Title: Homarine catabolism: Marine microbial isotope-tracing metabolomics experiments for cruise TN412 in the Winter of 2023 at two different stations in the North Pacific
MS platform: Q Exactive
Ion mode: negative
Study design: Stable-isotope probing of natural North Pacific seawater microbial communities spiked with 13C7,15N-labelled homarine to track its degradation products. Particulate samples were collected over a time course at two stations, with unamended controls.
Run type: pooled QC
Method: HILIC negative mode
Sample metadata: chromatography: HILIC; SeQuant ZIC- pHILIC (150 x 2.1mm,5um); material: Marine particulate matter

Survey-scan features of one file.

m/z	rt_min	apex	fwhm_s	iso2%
210.078	22.27	9.2e4	10	-
158.072	22.27	8.3e4	31	-
148.062	22.27	8.1e4	47	-
244.084	22.27	6.0e4	7	-
206.068	22.27	5.3e4	38	-
170.047	22.27	4.9e4	37	-
134.054	22.27	4.4e4	20	-
111.936	22.27	4.3e4	15	-
61.996	22.28	4.4e5	34	-
191.093	22.28	9.2e4	67	-
135.982	22.28	4.5e4	14	-
166.952	22.30	4.6e4	15	-
64.005	22.32	5.5e4	9	-
64.018	22.32	5.0e4	6	-
143.045	22.33	5.1e4	34	-
160.062	22.35	1.4e5	27	-
241.084	22.35	6.5e4	68	-
190.918	22.36	4.4e4	17	-
61.017	22.38	2.0e5	29	-
255.100	22.39	5.9e4	49	-
106.016	22.39	5.7e4	18	-
112.003	22.39	5.4e4	8	-
158.046	22.41	1.4e5	20	-
186.067	22.41	5.4e4	15	-
87.044	22.43	2.4e5	48	-
272.924	22.44	5.0e4	16	-
133.059	22.47	1.3e5	57	-
61.005	22.47	4.6e4	8	-
184.937	22.49	9.6e4	29	-
107.060	22.49	4.6e4	48	-
61.006	22.49	4.2e4	5	-
61.036	22.52	7.7e4	34	-
122.024	22.52	5.2e4	12	-
209.068	22.52	4.7e4	16	-
234.100	22.53	4.6e4	31	-
124.039	22.55	5.6e4	11	-
167.045	22.55	5.5e4	15	-
61.996	22.58	4.1e5	23	-
61.017	22.58	3.2e5	6	-
91.021	22.60	1.7e5	269	-
103.029	22.61	6.0e4	52	-
64.018	22.63	6.9e4	14	-
111.936	22.63	6.1e4	27	-
213.089	22.63	5.9e4	13	-
64.005	22.63	4.4e4	7	-
215.068	22.63	4.4e4	10	-
61.027	22.64	6.1e4	15	-
119.048	22.64	5.4e4	35	-
218.105	22.64	5.1e4	8	-
188.065	22.64	4.3e4	7	-
168.077	22.66	7.2e4	48	-
83.032	22.66	6.0e4	58	-
176.065	22.66	5.8e4	31	-
188.046	22.66	5.3e4	6	-
152.082	22.66	4.9e4	12	-
108.032	22.66	4.9e4	6	-
198.956	22.66	4.2e4	29	-
143.045	22.66	4.2e4	11	-
246.100	22.67	5.5e4	37	-
188.094	22.69	5.1e4	19	-
149.071	22.69	4.3e4	19	-
125.035	22.70	3.8e5	62	-
142.040	22.70	9.4e4	31	-
117.045	22.70	8.6e4	19	-
229.084	22.70	8.0e4	45	-
176.082	22.70	7.0e4	11	-
232.084	22.70	7.0e4	76	-
170.047	22.70	5.9e4	37	-
230.068	22.70	5.7e4	8	-
77.013	22.70	5.2e4	6	-
239.105	22.70	4.6e4	13	-
109.941	22.72	1.3e5	37	-
174.042	22.72	4.3e4	19	-
190.918	22.73	7.1e4	20	-
214.081	22.78	1.1e5	19	-
199.074	22.78	6.7e4	23	-
242.105	22.78	4.6e4	24	-
135.038	22.81	6.3e4	39	-
102.988	22.83	4.3e4	7	-
61.017	22.84	3.7e5	6	-
261.913	22.84	5.6e4	19	-
111.038	22.84	5.3e4	6	-
129.045	22.84	4.7e4	14	-
166.952	22.84	4.6e4	24	-
134.071	22.86	1.9e5	19	-
94.040	22.86	1.2e5	65	-
139.062	22.86	6.6e4	36	-
178.073	22.86	6.2e4	8	-
215.010	22.86	5.3e4	19	-
80.024	22.86	4.6e4	32	-
61.017	22.87	2.1e5	18	-
151.070	22.87	4.6e4	44	-
117.020	22.89	1.5e5	47	-
199.062	22.89	9.5e4	16	-
230.068	22.89	5.9e4	14	-
240.089	22.89	5.5e4	19	-
93.019	22.89	5.2e4	14	-
61.001	22.90	3.0e5	7	-
139.014	22.90	4.5e4	17	-
157.012	22.90	4.4e4	13	-
156.908	22.94	5.8e4	21	-
145.040	22.95	5.7e4	48	-
205.160	22.95	5.3e4	40	-
108.056	23.00	1.6e5	32	-
112.039	23.00	1.3e5	43	-
188.057	23.00	1.3e5	10	-
118.004	23.00	7.3e4	24	-
146.046	23.00	6.2e4	17	-
152.082	23.00	4.8e4	17	-
215.094	23.00	4.6e4	13	-
94.029	23.01	2.7e5	44	-
203.094	23.01	9.5e4	8	-
200.057	23.01	9.1e4	23	-
180.077	23.01	7.8e4	26	-
220.084	23.01	7.7e4	74	-
244.084	23.01	7.1e4	27	-
103.029	23.01	6.1e4	15	-
161.054	23.01	5.0e4	13	-
186.067	23.01	5.0e4	26	-
221.068	23.01	4.7e4	15	-
188.046	23.01	4.3e4	14	-
82.048	23.01	4.2e4	28	-
311.897	23.03	4.9e4	27	-
263.912	23.04	7.8e4	21	-
207.953	23.04	6.9e4	81	-
126.066	23.04	5.2e4	44	-
64.005	23.04	4.5e4	20	-
190.974	23.06	3.0e5	472	-
160.070	23.06	4.3e4	7	-
61.002	23.09	2.1e5	4	-
191.975	23.09	1.3e5	126	-
214.081	23.09	8.4e4	31	-
272.925	23.09	4.5e4	24	-
206.952	23.12	2.2e5	454	-
121.059	23.12	5.6e4	16	-
137.071	23.12	5.4e4	20	-
176.065	23.12	4.5e4	14	-
241.923	23.12	4.4e4	8	-
222.930	23.14	7.2e4	21	-
185.046	23.14	6.0e4	28	-
166.952	23.14	5.1e4	20	-
139.050	23.15	2.6e5	34	-
137.046	23.15	1.5e5	19	-
61.027	23.15	7.0e4	23	-
106.016	23.15	4.9e4	7	-
348.881	23.15	4.7e4	6	-
157.011	23.15	4.4e4	8	-
244.084	23.15	4.3e4	15	-
129.055	23.15	4.3e4	30	-
192.972	23.17	1.6e5	103	-
140.965	23.17	1.4e5	31	-
250.922	23.17	6.1e4	12	-
93.019	23.17	5.1e4	15	-
121.003	23.17	4.2e4	14	-
162.959	23.20	7.9e4	19	-
61.988	23.20	5.1e4	5	-
174.941	23.21	1.0e5	34	-
112.998	23.21	5.8e4	63	-
99.008	23.21	4.5e4	12	-
133.984	23.23	2.8e5	93	-
94.963	23.24	7.4e4	63	-
93.020	23.24	5.8e4	15	-
102.988	23.24	5.3e4	19	-
150.959	23.29	9.0e4	74	-
61.017	23.31	3.6e5	9	-
162.959	23.34	1.2e5	8	-
180.958	23.34	4.3e4	10	-
64.018	23.35	4.2e4	5	-
61.017	23.37	3.5e5	6	-
184.007	23.37	6.1e4	23	-
272.924	23.37	4.4e4	6	-
119.043	23.37	4.3e4	11	-
169.051	23.38	4.6e4	55	-
228.932	23.40	7.4e4	8	-
188.939	23.40	4.8e4	7	-
134.981	23.41	3.3e5	95	-
164.939	23.41	5.3e4	72	-
152.082	23.41	4.2e4	6	-
208.072	23.43	4.4e4	13	-
196.072	23.43	4.2e4	6	-
188.046	23.46	4.5e4	24	-
61.001	23.47	3.2e5	29	-
214.081	23.47	1.0e5	17	-
61.027	23.47	7.2e4	19	-
165.066	23.47	5.1e4	14	-
64.018	23.47	4.5e4	8	-
94.992	23.49	2.2e5	62	-
117.020	23.49	1.4e5	21	-
83.993	23.49	7.8e4	18	-
139.062	23.49	5.2e4	42	-
103.029	23.51	5.3e4	25	-
178.062	23.52	2.1e5	29	-
85.003	23.52	1.9e5	28	-
107.037	23.52	5.8e4	8	-
64.005	23.52	4.5e4	30	-
80.024	23.54	5.4e4	12	-
263.912	23.55	6.0e4	7	-
144.019	23.55	4.5e4	20	-
117.928	23.55	4.4e4	56	-
61.004	23.57	5.7e4	23	-
205.159	23.58	4.9e4	7	-
61.017	23.60	2.8e5	5	-
61.998	23.63	9.0e4	27	-
129.055	23.66	4.6e4	25	-
139.050	23.69	2.6e5	21	-
117.020	23.69	8.1e4	6	-
78.958	23.69	5.3e4	30	-
151.070	23.69	5.0e4	16	-
261.913	23.69	4.8e4	18	-
179.046	23.69	4.7e4	8	-
230.105	23.69	4.5e4	19	-
263.912	23.69	4.5e4	8	-
119.024	23.74	4.2e5	95	-
178.073	23.74	5.9e4	17	-
80.013	23.74	4.7e4	11	-
210.078	23.74	4.7e4	7	-
145.040	23.74	4.6e4	15	-
117.019	23.75	8.1e4	5	-
93.019	23.75	4.9e4	16	-
112.022	23.75	4.7e4	18	-
110.037	23.75	4.3e4	13	-
76.997	23.80	4.2e4	15	-
64.018	23.81	6.1e4	18	-
100.022	23.81	4.4e4	9	-
81.008	23.83	4.4e4	13	-
190.918	23.84	5.8e4	19	-
181.073	23.86	8.2e4	16	-
61.004	23.86	7.8e4	26	-
90.018	23.86	4.6e4	23	-
256.947	23.88	5.5e4	25	-
163.070	23.89	4.4e4	27	-
272.925	23.91	6.0e4	34	-
103.029	23.91	5.0e4	34	-
165.066	23.91	4.8e4	22	-
61.017	23.92	3.0e5	8	-
118.004	23.92	5.0e4	4	-
183.041	23.94	4.4e4	24	-
85.003	23.95	3.1e5	24	-
114.019	23.97	3.5e5	35	-
117.020	23.97	1.0e5	14	-
61.988	23.97	5.0e4	11	-
61.036	24.00	4.3e4	11	-
140.046	24.01	4.4e5	53	-
94.992	24.01	2.7e5	52	-
142.061	24.01	5.4e4	38	-
244.084	24.01	5.0e4	37	-
174.974	24.01	4.9e4	34	-
61.004	24.01	4.9e4	9	-
235.083	24.01	4.3e4	7	-
175.025	24.01	4.2e4	11	-
115.014	24.03	1.7e5	17	-
164.057	24.03	6.2e4	10	-
159.040	24.03	6.0e4	19	-
107.037	24.03	5.8e4	30	-
188.046	24.03	4.9e4	20	-
138.030	24.04	3.8e5	30	-
108.044	24.04	7.5e4	16	-
80.916	24.04	7.1e4	107	-
176.082	24.04	6.0e4	26	-
161.035	24.04	4.9e4	14	-
198.956	24.06	7.2e4	19	-
169.025	24.06	5.4e4	19	-
89.023	24.07	9.1e4	59	-
99.055	24.07	7.6e4	44	-
223.083	24.07	6.2e4	27	-
198.052	24.07	5.7e4	8	-
206.057	24.07	5.3e4	17	-
257.921	24.07	5.1e4	11	-
188.954	24.09	8.1e4	19	-
148.014	24.09	4.8e4	27	-
214.081	24.11	1.0e5	8	-
153.066	24.11	7.8e4	21	-
83.993	24.11	6.7e4	25	-
100.022	24.11	4.3e4	20	-
183.067	24.11	4.2e4	10	-
100.003	24.12	2.9e5	36	-
122.966	24.12	2.1e5	6	-
144.019	24.12	5.6e4	25	-
118.004	24.12	4.4e4	17	-
85.028	24.14	9.2e4	57	-
256.911	24.14	5.4e4	9	-
248.922	24.15	5.6e4	14	-
205.159	24.17	4.5e4	8	-
171.040	24.18	5.2e4	16	-
61.001	24.20	2.2e5	7	-
172.976	24.20	1.7e5	29	-
157.123	24.20	1.3e5	55	-
214.933	24.20	7.0e4	20	-
195.088	24.20	5.9e4	6	-
165.049	24.20	4.5e4	14	-
201.041	24.20	4.2e4	7	-
122.043	24.21	7.1e4	44	-
431.856	24.21	6.7e4	7	-
109.023	24.21	4.5e4	33	-
226.054	24.23	1.1e5	57	-
238.949	24.23	1.1e5	25	-
123.038	24.23	9.9e4	36	-
107.011	24.23	6.0e4	8	-
80.024	24.23	4.9e4	29	-
173.977	24.23	4.5e4	25	-
280.898	24.24	5.3e4	7	-
126.066	24.24	4.5e4	29	-
136.039	24.24	4.2e4	22	-
150.030	24.26	4.2e5	48	-
121.029	24.26	1.5e5	71	-
93.045	24.26	7.8e4	44	-
206.068	24.26	6.0e4	63	-
247.912	24.26	5.8e4	10	-
169.061	24.26	5.2e4	53	-
235.083	24.26	4.8e4	8	-
198.052	24.26	4.5e4	5	-
214.081	24.27	1.4e5	8	-
158.035	24.27	1.2e5	17	-
106.016	24.27	7.8e4	6	-
184.062	24.27	6.4e4	12	-
117.030	24.27	6.3e4	11	-
179.046	24.27	5.1e4	9	-
204.052	24.27	5.0e4	19	-
114.985	24.29	1.4e5	15	-
61.988	24.31	7.1e4	12	-
126.019	24.32	1.7e5	34	-
170.056	24.32	1.6e5	5	-
300.894	24.32	1.3e5	9	-
353.876	24.32	1.2e5	8	-
159.030	24.32	1.1e5	45	-
154.025	24.32	1.1e5	20	-
484.837	24.32	1.1e5	8	-
168.077	24.32	8.7e4	6	-
166.025	24.32	7.9e4	22	-
102.989	24.32	7.0e4	5	-
130.014	24.32	6.7e4	38	-
183.041	24.32	5.6e4	8	-
220.950	24.32	4.9e4	5	-
262.908	24.34	4.3e5	18	-
101.060	24.34	1.6e5	107	-
206.937	24.34	1.4e5	9	-
292.906	24.34	1.2e5	12	-
92.049	24.34	1.2e5	29	-
218.068	24.34	1.2e5	13	-
259.920	24.34	9.5e4	14	-
158.975	24.34	8.7e4	9	-
163.051	24.34	8.3e4	26	-
135.067	24.34	8.2e4	11	-
163.025	24.34	5.6e4	12	-
165.078	24.35	9.9e4	5	-
119.035	24.35	9.0e4	11	-
107.037	24.35	8.5e4	6	-
112.998	24.35	7.9e4	17	-
123.725	24.35	6.0e4	8	-
111.055	24.37	4.2e5	69	-
104.024	24.37	2.0e5	24	-
177.041	24.37	1.9e5	17	-
90.019	24.37	8.1e4	12	-
328.879	24.38	4.1e5	21	-
84.019	24.38	3.0e5	53	-
248.928	24.38	2.8e5	12	-
434.844	24.38	2.5e5	19	-
238.913	24.38	2.2e5	7	-
124.039	24.38	1.3e5	15	-
195.052	24.38	9.3e4	6	-
394.851	24.40	3.1e5	19	-
87.008	24.40	2.6e5	24	-
398.870	24.40	1.4e5	6	-
128.034	24.40	1.4e5	42	-
201.078	24.40	1.4e5	14	-
165.030	24.40	8.6e4	12	-
247.931	24.41	2.1e5	13	-
258.910	24.41	1.6e5	8	-
115.029	24.41	1.1e5	10	-
221.068	24.41	9.3e4	12	-
120.019	24.43	4.1e5	77	-
191.057	24.43	3.2e5	36	-
115.014	24.43	2.2e5	28	-
180.041	24.43	2.1e5	16	-
108.056	24.43	1.7e5	25	-
156.041	24.43	1.6e5	9	-
167.045	24.43	1.6e5	18	-
188.057	24.43	1.4e5	20	-
80.013	24.43	1.1e5	12	-
270.917	24.43	8.7e4	8	-
88.003	24.44	1.3e5	18	-
390.870	24.46	4.2e5	19	-
376.881	24.46	3.6e5	12	-
458.859	24.46	2.3e5	18	-
109.003	24.46	1.7e5	15	-
127.014	24.46	1.7e5	49	-
136.014	24.46	1.5e5	20	-
214.080	24.46	1.4e5	15	-
622.297	24.46	1.2e5	6	-
304.403	24.47	4.2e5	10	-
419.868	24.47	1.7e5	11	-
463.351	24.49	4.2e5	10	-
337.888	24.49	3.5e5	12	-
79.029	24.49	2.6e5	29	-
147.030	24.49	1.9e5	17	-
176.057	24.49	1.6e5	13	-
609.788	24.50	3.1e5	19	-
803.071	24.50	2.4e5	5	-
194.057	24.50	1.5e5	25	-
284.905	24.50	1.4e5	9	-
